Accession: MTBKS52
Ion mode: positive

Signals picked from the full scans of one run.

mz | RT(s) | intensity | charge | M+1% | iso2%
667.740 | 916 | 1.7e1 | - | - | -
618.597 | 917 | 8.3e1 | - | - | -
145.966 | 917 | 5.7e1 | - | - | -
565.553 | 917 | 7.0e1 | - | - | -
702.681 | 918 | 4.2e1 | - | - | -
142.998 | 918 | 3.6e1 | - | - | -
484.486 | 918 | 6.5e1 | - | - | -
688.680 | 919 | 4.1e1 | - | - | -
131.537 | 919 | 1.6e1 | - | - | -
546.504 | 919 | 7.7e1 | - | - | -
682.675 | 919 | 3.0e1 | - | - | -
602.570 | 920 | 8.8e1 | - | - | -
647.649 | 920 | 4.8e1 | - | - | -
582.581 | 920 | 8.5e1 | - | - | -
482.478 | 920 | 8.0e1 | - | - | -
532.485 | 920 | 7.4e1 | - | - | -
551.542 | 920 | 6.9e1 | - | - | -
513.520 | 920 | 3.0e1 | - | - | -
485.502 | 920 | 2.6e1 | - | - | -
494.478 | 921 | 7.8e1 | - | - | -
183.966 | 921 | 3.0e1 | - | - | -
341.903 | 921 | 1.8e1 | - | - | -
142.990 | 921 | 4.1e1 | - | - | -
556.457 | 921 | 2.0e1 | - | - | -
646.633 | 922 | 7.3e1 | - | - | -
617.577 | 922 | 3.1e1 | - | - | -
705.663 | 922 | 1.7e1 | - | - | -
686.646 | 922 | 3.7e1 | - | - | -
691.678 | 922 | 3.3e1 | - | - | -
499.502 | 923 | 2.4e1 | - | - | -
286.894 | 923 | 2.4e1 | - | - | -
593.582 | 923 | 7.0e1 | - | - | -
113.967 | 923 | 3.4e1 | - | - | -
241.881 | 923 | 2.9e1 | - | - | -
165.995 | 923 | 2.8e1 | - | - | -
101.012 | 923 | 2.8e1 | - | - | -
114.019 | 924 | 3.9e1 | - | - | -
111.280 | 924 | 1.8e1 | - | - | -
624.634 | 924 | 9.0e1 | - | - | -
553.550 | 924 | 7.0e1 | - | - | -
110.523 | 924 | 2.2e1 | - | - | -
113.523 | 924 | 1.8e1 | - | - | -
646.621 | 925 | 7.1e1 | - | - | -
635.659 | 925 | 5.8e1 | - | - | -
100.013 | 925 | 5.4e1 | - | - | -
704.708 | 925 | 3.2e1 | - | - | -
103.962 | 925 | 2.3e1 | - | - | -
674.666 | 925 | 7.2e1 | - | - | -
542.560 | 925 | 5.1e1 | - | - | -
706.698 | 925 | 3.0e1 | - | - | -
306.894 | 925 | 1.7e1 | - | - | -
577.554 | 926 | 8.5e1 | - | - | -
660.652 | 926 | 8.3e1 | - | - | -
549.509 | 926 | 5.0e1 | - | - | -
482.460 | 927 | 6.1e1 | - | - | -
284.929 | 927 | 4.9e1 | - | - | -
541.551 | 928 | 6.2e1 | - | - | -
413.286 | 928 | 3.9e1 | - | - | -
603.555 | 928 | 5.6e1 | - | - | -
145.962 | 928 | 4.9e1 | - | - | -
728.643 | 928 | 2.0e1 | - | - | -
525.529 | 929 | 6.5e1 | - | - | -
573.503 | 929 | 2.9e1 | - | - | -
471.332 | 929 | 3.2e1 | - | - | -
616.590 | 930 | 9.1e1 | - | - | -
600.577 | 930 | 7.7e1 | - | - | -
546.496 | 930 | 8.3e1 | - | - | -
676.660 | 930 | 6.4e1 | - | - | -
661.637 | 930 | 3.9e1 | - | - | -
694.651 | 930 | 3.4e1 | - | - | -
662.661 | 931 | 9.0e1 | - | - | -
597.595 | 931 | 5.9e1 | - | - | -
644.621 | 931 | 7.9e1 | - | - | -
651.653 | 931 | 5.4e1 | - | - | -
556.548 | 932 | 8.9e1 | - | - | -
555.569 | 932 | 6.8e1 | - | - | -
584.577 | 932 | 6.9e1 | - | - | -
626.604 | 932 | 5.5e1 | - | - | -
468.467 | 932 | 5.4e1 | - | - | -
504.446 | 932 | 3.8e1 | - | - | -
144.986 | 933 | 8.8e1 | - | - | -
454.426 | 933 | 2.7e1 | - | - | -
103.956 | 933 | 2.1e1 | - | - | -
593.587 | 934 | 7.8e1 | - | - | -
539.528 | 934 | 6.8e1 | - | - | -
635.637 | 934 | 6.3e1 | - | - | -
512.498 | 935 | 7.4e1 | - | - | -
101.509 | 935 | 2.7e1 | - | - | -
728.665 | 935 | 2.7e1 | - | - | -
113.959 | 935 | 2.4e1 | - | - | -
652.647 | 935 | 6.7e1 | - | - | -
680.688 | 935 | 6.1e1 | - | - | -
535.500 | 935 | 5.2e1 | - | - | -
639.650 | 935 | 3.6e1 | - | - | -
482.457 | 936 | 6.6e1 | - | - | -
497.500 | 936 | 3.5e1 | - | - | -
553.550 | 936 | 7.8e1 | - | - | -
507.464 | 936 | 4.0e1 | - | - | -
313.903 | 936 | 2.6e1 | - | - | -
579.559 | 937 | 9.1e1 | - | - | -
662.648 | 937 | 9.0e1 | - | - | -
112.521 | 937 | 8.5e1 | - | - | -
577.553 | 937 | 8.3e1 | - | - | -
144.985 | 937 | 9.0e1 | - | - | -
139.993 | 938 | 8.7e1 | - | - | -
589.553 | 938 | 5.6e1 | - | - | -
625.649 | 938 | 5.0e1 | - | - | -
484.491 | 938 | 7.3e1 | - | - | -
103.963 | 938 | 2.3e1 | - | - | -
506.477 | 939 | 8.2e1 | - | - | -
678.685 | 939 | 6.7e1 | - | - | -
523.499 | 939 | 5.8e1 | - | - | -
581.564 | 939 | 5.8e1 | - | - | -
692.785 | 939 | 1.9e1 | - | - | -
652.631 | 939 | 7.2e1 | - | - | -
539.530 | 940 | 7.7e1 | - | - | -
569.558 | 940 | 5.4e1 | - | - | -
492.453 | 940 | 5.2e1 | - | - | -
521.489 | 940 | 4.2e1 | - | - | -
647.690 | 940 | 4.0e1 | - | - | -
575.532 | 940 | 5.4e1 | - | - | -
471.334 | 941 | 2.2e1 | - | - | -
512.521 | 941 | 8.8e1 | - | - | -
600.546 | 942 | 8.0e1 | - | - | -
528.529 | 942 | 4.5e1 | - | - | -
653.681 | 942 | 3.7e1 | - | - | -
625.635 | 943 | 6.1e1 | - | - | -
146.985 | 943 | 3.9e1 | - | - | -
498.516 | 943 | 8.5e1 | - | - | -
577.548 | 943 | 7.3e1 | - | - | -
525.513 | 943 | 7.2e1 | - | - | -
642.571 | 944 | 4.9e1 | - | - | -
480.446 | 944 | 4.8e1 | - | - | -
718.708 | 944 | 4.3e1 | - | - | -
722.705 | 944 | 4.1e1 | - | - | -
659.611 | 944 | 3.5e1 | - | - | -
521.463 | 944 | 3.5e1 | - | - | -
694.637 | 944 | 2.9e1 | - | - | -
669.589 | 944 | 2.5e1 | - | - | -
677.649 | 945 | 3.4e1 | - | - | -
101.508 | 945 | 2.7e1 | - | - | -
546.507 | 945 | 9.0e1 | 1 | 55 | -
607.594 | 946 | 8.2e1 | - | - | -
555.563 | 946 | 7.8e1 | - | - | -
407.338 | 946 | 6.5e1 | - | - | -
611.624 | 946 | 4.0e1 | - | - | -
142.994 | 946 | 3.3e1 | - | - | -
113.968 | 946 | 2.1e1 | - | - | -
551.538 | 946 | 9.1e1 | - | - | -
593.583 | 946 | 8.8e1 | - | - | -
143.966 | 946 | 8.7e1 | - | - | -
482.476 | 946 | 6.5e1 | - | - | -
696.662 | 946 | 4.7e1 | - | - | -
556.554 | 947 | 8.7e1 | - | - | -
676.677 | 947 | 8.5e1 | - | - | -
519.457 | 947 | 2.7e1 | - | - | -
644.618 | 947 | 9.1e1 | - | - | -
704.706 | 948 | 5.5e1 | - | - | -
395.218 | 948 | 4.6e1 | - | - | -
223.987 | 948 | 8.8e1 | - | - | -
496.492 | 948 | 8.3e1 | - | - | -
535.493 | 948 | 4.5e1 | - | - | -
678.669 | 949 | 7.0e1 | - | - | -
112.520 | 949 | 6.5e1 | - | - | -
728.706 | 949 | 3.2e1 | - | - | -
103.958 | 949 | 2.4e1 | - | - | -
505.466 | 949 | 2.3e1 | - | - | -
427.305 | 949 | 3.4e1 | - | - | -
680.685 | 950 | 6.1e1 | - | - | -
665.702 | 950 | 4.3e1 | - | - | -
640.606 | 951 | 7.4e1 | - | - | -
226.964 | 951 | 5.1e1 | - | - | -
695.742 | 951 | 3.1e1 | - | - | -
494.461 | 951 | 6.5e1 | - | - | -
691.671 | 951 | 4.5e1 | - | - | -
585.531 | 951 | 3.4e1 | - | - | -
145.958 | 952 | 3.4e1 | - | - | -
140.997 | 952 | 6.6e1 | - | - | -
186.985 | 953 | 7.9e1 | - | - | -
514.540 | 953 | 5.3e1 | - | - | -
688.656 | 953 | 6.7e1 | - | - | -
678.696 | 954 | 7.8e1 | - | - | -
555.551 | 954 | 7.6e1 | - | - | -
674.647 | 954 | 6.9e1 | - | - | -
589.575 | 954 | 4.1e1 | - | - | -
593.579 | 955 | 9.1e1 | - | - | -
112.520 | 955 | 4.9e1 | - | - | -
480.446 | 955 | 4.7e1 | - | - | -
689.684 | 955 | 3.9e1 | - | - | -
139.989 | 955 | 5.9e1 | - | - | -
494.800 | 955 | 1.7e1 | - | - | -
585.486 | 956 | 2.4e1 | - | - | -
498.496 | 956 | 8.3e1 | - | - | -
113.019 | 956 | 5.7e1 | - | - | -
573.500 | 956 | 4.8e1 | - | - | -
617.538 | 956 | 4.7e1 | - | - | -
595.611 | 957 | 8.7e1 | - | - | -
525.520 | 957 | 6.0e1 | - | - | -
146.981 | 957 | 4.7e1 | - | - | -
705.693 | 957 | 2.9e1 | - | - | -
143.958 | 958 | 5.2e1 | - | - | -
698.689 | 958 | 4.7e1 | - | - | -
504.455 | 958 | 3.8e1 | - | - | -
496.489 | 959 | 9.0e1 | - | - | -
111.521 | 959 | 8.0e1 | - | - | -
110.018 | 959 | 7.3e1 | - | - | -
571.546 | 959 | 4.1e1 | - | - | -
509.482 | 959 | 5.3e1 | - | - | -
500.516 | 959 | 4.8e1 | - | - | -
383.303 | 959 | 4.7e1 | - | - | -
670.702 | 959 | 2.9e1 | - | - | -
511.503 | 960 | 4.9e1 | - | - | -
487.354 | 960 | 3.0e1 | - | - | -
640.620 | 960 | 8.2e1 | - | - | -
140.996 | 960 | 5.1e1 | - | - | -
687.671 | 960 | 3.8e1 | - | - | -
563.531 | 961 | 9.0e1 | - | - | -
591.559 | 961 | 7.9e1 | - | - | -
633.610 | 961 | 7.8e1 | - | - | -
532.491 | 961 | 7.5e1 | - | - | -
506.473 | 961 | 7.2e1 | - | - | -
110.023 | 961 | 6.2e1 | - | - | -
496.483 | 961 | 7.5e1 | - | - | -
480.460 | 961 | 5.2e1 | - | - | -
700.670 | 962 | 5.1e1 | - | - | -
145.952 | 962 | 3.4e1 | - | - | -
482.478 | 962 | 5.8e1 | - | - | -
575.532 | 963 | 7.3e1 | - | - | -
525.513 | 963 | 6.7e1 | - | - | -
647.642 | 963 | 8.1e1 | - | - | -
684.632 | 963 | 4.6e1 | - | - | -
615.559 | 963 | 4.4e1 | - | - | -
694.731 | 963 | 3.9e1 | - | - | -
494.470 | 964 | 6.7e1 | - | - | -
587.553 | 964 | 4.8e1 | - | - | -
529.441 | 964 | 2.9e1 | - | - | -
523.514 | 965 | 5.3e1 | - | - | -
591.568 | 965 | 9.2e1 | - | - | -
692.665 | 965 | 3.9e1 | - | - | -
599.500 | 965 | 2.5e1 | - | - | -
553.541 | 966 | 8.5e1 | - | - | -
182.980 | 966 | 8.2e1 | - | - | -
665.660 | 966 | 5.6e1 | - | - | -
626.525 | 966 | 3.9e1 | - | - | -
721.704 | 966 | 2.7e1 | - | - | -
549.510 | 966 | 6.9e1 | - | - | -
521.483 | 966 | 4.2e1 | - | - | -
671.652 | 966 | 3.5e1 | - | - | -
678.692 | 967 | 7.7e1 | - | - | -
607.591 | 968 | 8.8e1 | - | - | -
661.647 | 968 | 7.0e1 | - | - | -
729.723 | 968 | 2.4e1 | - | - | -
603.549 | 968 | 6.4e1 | - | - | -
113.015 | 968 | 3.3e1 | - | - | -
690.691 | 969 | 7.5e1 | - | - | -
146.983 | 969 | 5.1e1 | - | - | -
716.650 | 969 | 3.2e1 | - | - | -
498.916 | 969 | 2.7e1 | - | - | -
756.695 | 969 | 2.5e1 | - | - | -
645.587 | 970 | 6.2e1 | - | - | -
492.455 | 970 | 4.5e1 | - | - | -
613.630 | 970 | 3.0e1 | - | - | -
786.778 | 970 | 1.8e1 | - | - | -
113.018 | 971 | 2.9e1 | - | - | -
587.522 | 972 | 4.9e1 | - | - | -
158.973 | 972 | 4.9e1 | - | - | -
457.329 | 972 | 2.7e1 | - | - | -
510.496 | 972 | 9.2e1 | - | - | -
549.520 | 972 | 5.4e1 | - | - | -
528.519 | 972 | 4.9e1 | - | - | -
556.566 | 973 | 8.1e1 | - | - | -
110.021 | 973 | 5.7e1 | - | - | -
146.985 | 973 | 5.6e1 | - | - | -
111.521 | 973 | 4.1e1 | - | - | -
724.735 | 973 | 2.5e1 | - | - | -
112.514 | 973 | 2.4e1 | - | - | -
141.961 | 974 | 7.8e1 | - | - | -
558.510 | 974 | 6.1e1 | - | - | -
719.777 | 974 | 2.5e1 | - | - | -
444.459 | 974 | 1.3e1 | - | - | -
484.490 | 974 | 5.3e1 | - | - | -
672.638 | 975 | 7.1e1 | - | - | -
525.495 | 975 | 5.1e1 | - | - | -
100.508 | 975 | 3.3e1 | - | - | -
633.622 | 975 | 7.0e1 | - | - | -
496.485 | 975 | 7.0e1 | - | - | -
714.669 | 975 | 3.6e1 | - | - | -
485.376 | 976 | 3.0e1 | - | - | -
621.613 | 976 | 8.5e1 | - | - | -
686.653 | 976 | 7.4e1 | - | - | -
110.017 | 976 | 3.6e1 | - | - | -
728.758 | 976 | 3.5e1 | - | - | -
717.700 | 976 | 3.2e1 | - | - | -
726.680 | 976 | 2.5e1 | - | - | -
595.585 | 977 | 8.9e1 | - | - | -
508.494 | 977 | 7.9e1 | - | - | -
430.915 | 977 | 5.0e1 | - | - | -
653.673 | 977 | 3.7e1 | - | - | -
733.731 | 977 | 2.4e1 | - | - | -
731.706 | 977 | 2.7e1 | - | - | -
456.449 | 978 | 2.2e1 | - | - | -
661.636 | 978 | 6.9e1 | - | - | -
486.504 | 978 | 2.3e1 | - | - | -
750.732 | 978 | 2.2e1 | - | - | -
760.792 | 978 | 2.1e1 | - | - | -
113.013 | 978 | 1.8e1 | - | - | -
724.628 | 978 | 1.5e1 | - | - | -
523.487 | 979 | 5.0e1 | - | - | -
595.588 | 980 | 8.4e1 | - | - | -
702.680 | 980 | 6.3e1 | - | - | -
111.516 | 980 | 2.9e1 | - | - | -
506.463 | 981 | 5.7e1 | - | - | -
544.489 | 981 | 5.2e1 | - | - | -
548.505 | 982 | 9.2e1 | - | - | -
512.520 | 982 | 7.9e1 | - | - | -
628.571 | 982 | 6.7e1 | - | - | -
748.776 | 982 | 3.0e1 | - | - | -
539.531 | 982 | 7.4e1 | - | - | -
532.486 | 983 | 5.6e1 | - | - | -
102.088 | 983 | 2.7e1 | - | - | -
672.634 | 984 | 8.2e1 | - | - | -
546.509 | 984 | 7.6e1 | - | - | -
534.514 | 984 | 8.0e1 | - | - | -
518.468 | 985 | 4.7e1 | - | - | -
665.664 | 985 | 4.6e1 | - | - | -
661.610 | 985 | 4.1e1 | - | - | -
520.494 | 986 | 6.6e1 | - | - | -
141.968 | 986 | 5.6e1 | - | - | -
506.475 | 986 | 4.9e1 | - | - | -
182.993 | 986 | 3.9e1 | - | - | -
500.511 | 986 | 3.9e1 | - | - | -
664.657 | 986 | 8.9e1 | - | - | -
687.652 | 986 | 3.7e1 | - | - | -
929.255 | 986 | 1.3e1 | - | - | -
569.577 | 987 | 7.3e1 | - | - | -
726.720 | 987 | 4.3e1 | 1 | 53 | -
496.488 | 987 | 7.0e1 | - | - | -
611.608 | 987 | 5.5e1 | - | - | -
668.654 | 987 | 5.3e1 | - | - | -
497.466 | 987 | 3.3e1 | - | - | -
553.546 | 988 | 7.2e1 | - | - | -
720.717 | 988 | 3.8e1 | - | - | -
505.452 | 988 | 2.7e1 | - | - | -
593.581 | 988 | 9.1e1 | - | - | -
704.726 | 988 | 5.3e1 | - | - | -
615.554 | 988 | 5.1e1 | - | - | -
587.546 | 988 | 4.9e1 | - | - | -
573.512 | 988 | 4.7e1 | - | - | -
498.911 | 988 | 4.6e1 | - | - | -
544.481 | 988 | 4.1e1 | - | - | -
758.763 | 988 | 2.8e1 | - | - | -
546.505 | 989 | 8.1e1 | - | - | -
413.276 | 989 | 5.1e1 | - | - | -
600.553 | 989 | 7.1e1 | - | - | -
658.621 | 990 | 9.0e1 | - | - | -
158.969 | 990 | 8.5e1 | - | - | -
635.623 | 990 | 7.9e1 | - | - | -
265.966 | 990 | 7.4e1 | - | - | -
672.647 | 990 | 6.7e1 | - | - | -
651.667 | 990 | 5.9e1 | - | - | -
610.195 | 990 | 4.0e1 | - | - | -
518.467 | 990 | 3.8e1 | - | - | -
598.502 | 990 | 2.4e1 | - | - | -
638.634 | 990 | 9.0e1 | - | - | -
591.571 | 990 | 9.0e1 | - | - | -
575.520 | 990 | 8.0e1 | - | - | -
674.645 | 990 | 6.6e1 | - | - | -
716.703 | 990 | 5.8e1 | - | - | -
462.862 | 990 | 1.9e1 | - | - | -
435.364 | 990 | 1.6e1 | - | - | -
614.552 | 991 | 6.7e1 | - | - | -
141.959 | 991 | 5.5e1 | - | - | -
685.645 | 991 | 2.7e1 | - | - | -
406.330 | 991 | 8.5e1 | - | - | -
631.597 | 991 | 5.9e1 | - | - | -
634.883 | 991 | 2.2e1 | - | - | -
498.504 | 992 | 7.0e1 | - | - | -
570.593 | 992 | 6.1e1 | - | - | -
480.440 | 992 | 3.9e1 | - | - | -
678.785 | 992 | 2.3e1 | - | - | -
645.614 | 992 | 4.8e1 | - | - | -
494.466 | 993 | 4.7e1 | - | - | -
140.994 | 993 | 2.1e1 | - | - | -
692.717 | 993 | 6.6e1 | - | - | -
686.648 | 994 | 5.8e1 | - | - | -
146.987 | 994 | 5.8e1 | - | - | -
629.565 | 994 | 4.0e1 | - | - | -
129.994 | 994 | 3.1e1 | - | - | -
102.069 | 994 | 1.4e1 | - | - | -
672.636 | 995 | 7.3e1 | - | - | -
680.698 | 995 | 5.9e1 | - | - | -
746.707 | 995 | 2.8e1 | - | - | -
583.585 | 995 | 5.7e1 | - | - | -
147.941 | 995 | 1.9e1 | - | - | -
158.966 | 996 | 9.2e1 | - | - | -
717.716 | 996 | 1.7e1 | - | - | -
495.462 | 996 | 2.7e1 | - | - | -
713.678 | 996 | 2.2e1 | - | - | -
585.465 | 996 | 1.8e1 | - | - | -
570.583 | 997 | 6.3e1 | - | - | -
